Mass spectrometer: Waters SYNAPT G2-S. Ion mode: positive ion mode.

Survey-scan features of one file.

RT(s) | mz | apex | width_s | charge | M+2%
23 | 265.252 | 2.6e3 | 13 | - | -
23 | 249.184 | 2.6e3 | 9 | - | -
24 | 341.305 | 2.7e6 | 9 | 1 | 2
24 | 381.297 | 2.3e6 | 9 | 1 | 3
24 | 313.273 | 9.0e5 | 8 | 1 | 2
24 | 353.266 | 7.5e5 | 8 | 1 | 3
24 | 413.266 | 5.8e5 | 8 | 1 | 4
24 | 437.193 | 2.5e5 | 8 | 1 | 5
24 | 315.193 | 1.4e5 | 8 | 1 | 3
24 | 659.286 | 1.1e5 | 8 | 1 | 9
24 | 299.294 | 8.2e4 | 8 | 1 | -
24 | 378.289 | 7.3e4 | 8 | 2 | -
24 | 338.342 | 7.1e4 | 8 | 1 | -
24 | 637.304 | 6.5e4 | 8 | 1 | 8
24 | 364.273 | 6.2e4 | 8 | 2 | -
24 | 771.541 | 5.1e4 | 7 | 1 | 30
24 | 551.413 | 5.0e4 | 7 | 2 | -
24 | 267.268 | 4.9e4 | 9 | 1 | -
24 | 505.281 | 4.8e4 | 7 | 1 | 16
24 | 415.211 | 4.7e4 | 8 | 1 | -
24 | 565.429 | 4.7e4 | 7 | 2 | -
24 | 543.427 | 4.5e4 | 7 | 2 | -
24 | 454.260 | 4.4e4 | 7 | 1 | 11
24 | 272.028 | 4.4e4 | 7 | 1 | 89
24 | 409.328 | 4.3e4 | 9 | 1 | -
24 | 743.510 | 4.1e4 | 7 | 1 | 22
24 | 557.442 | 4.1e4 | 7 | 2 | -
24 | 271.263 | 3.5e4 | 9 | 1 | -
24 | 517.172 | 2.6e4 | 8 | 1 | -
24 | 160.076 | 2.5e4 | 7 | - | -
24 | 327.289 | 2.4e4 | 9 | 1 | -
24 | 149.023 | 2.1e4 | 8 | - | -
24 | 529.411 | 2.0e4 | 7 | 2 | -
24 | 367.281 | 1.8e4 | 10 | 1 | -
24 | 244.264 | 1.8e4 | 7 | 1 | -
24 | 741.581 | 1.8e4 | 8 | 1 | -
24 | 360.321 | 1.7e4 | 9 | 1 | -
24 | 431.244 | 1.7e4 | 7 | 1 | 34
24 | 395.276 | 1.7e4 | 9 | 1 | 68
24 | 285.242 | 1.6e4 | 8 | 1 | -
24 | 332.964 | 1.6e4 | 8 | 1 | -
24 | 347.183 | 1.5e4 | 8 | 1 | -
24 | 429.240 | 1.5e4 | 10 | 1 | -
24 | 325.235 | 1.4e4 | 10 | 1 | -
24 | 365.324 | 1.4e4 | 9 | 1 | -
24 | 713.550 | 1.3e4 | 8 | 1 | -
24 | 356.284 | 1.3e4 | 8 | 2 | -
24 | 312.326 | 1.3e4 | 8 | 1 | -
24 | 249.258 | 1.3e4 | 9 | 1 | -
24 | 294.010 | 1.3e4 | 7 | - | -
24 | 229.981 | 1.2e4 | 7 | - | -
24 | 316.930 | 1.2e4 | 9 | - | -
24 | 335.125 | 1.1e4 | 9 | 1 | -
24 | 401.285 | 1.1e4 | 9 | 1 | -
24 | 301.141 | 9.8e3 | 9 | - | -
24 | 95.086 | 9.8e3 | 9 | - | -
24 | 715.478 | 9.7e3 | 5 | - | -
24 | 429.280 | 9.7e3 | 13 | 1 | -
24 | 120.045 | 9.4e3 | 7 | - | -
24 | 323.225 | 9.3e3 | 13 | - | -
24 | 441.297 | 9.1e3 | 10 | 1 | -
24 | 310.310 | 9.0e3 | 8 | - | -
24 | 495.264 | 9.0e3 | 8 | 1 | -
24 | 284.295 | 9.0e3 | 8 | - | -
24 | 119.086 | 8.9e3 | 8 | - | -
24 | 487.271 | 8.7e3 | 7 | - | -
24 | 691.312 | 8.4e3 | 8 | 1 | -
24 | 753.530 | 8.3e3 | 7 | 1 | -
24 | 455.333 | 8.1e3 | 10 | - | -
24 | 331.284 | 8.0e3 | 8 | - | -
24 | 345.238 | 7.9e3 | 8 | - | -
24 | 308.295 | 7.9e3 | 8 | - | -
24 | 399.219 | 7.8e3 | 6 | - | -
24 | 725.499 | 7.6e3 | 5 | 1 | -
24 | 421.231 | 7.6e3 | 8 | - | -
24 | 118.065 | 7.6e3 | 7 | - | -
24 | 291.195 | 7.5e3 | 8 | - | -
24 | 495.190 | 7.4e3 | 8 | - | -
24 | 375.249 | 7.4e3 | 10 | 1 | -
24 | 123.117 | 7.4e3 | 9 | - | -
24 | 146.974 | 7.3e3 | 7 | - | -
24 | 791.545 | 7.3e3 | 9 | 1 | 64
24 | 763.514 | 7.0e3 | 8 | 1 | -
24 | 277.180 | 6.9e3 | 8 | - | -
24 | 318.927 | 6.9e3 | 10 | - | -
24 | 152.071 | 6.9e3 | 7 | - | -
24 | 549.454 | 6.7e3 | 8 | 2 | -
24 | 385.277 | 6.7e3 | 5 | - | -
24 | 697.504 | 6.6e3 | 5 | - | -
24 | 669.473 | 6.6e3 | 5 | - | -
24 | 770.536 | 6.3e3 | 6 | - | -
24 | 683.432 | 6.2e3 | 8 | - | -
24 | 272.295 | 6.2e3 | 8 | - | -
24 | 400.291 | 6.0e3 | 5 | - | -
24 | 564.931 | 5.9e3 | 5 | - | -
24 | 462.254 | 5.9e3 | 7 | - | -
24 | 570.385 | 5.9e3 | 7 | - | -
24 | 339.198 | 5.9e3 | 7 | - | -
24 | 391.283 | 5.8e3 | 8 | - | -
24 | 411.239 | 5.8e3 | 7 | - | -
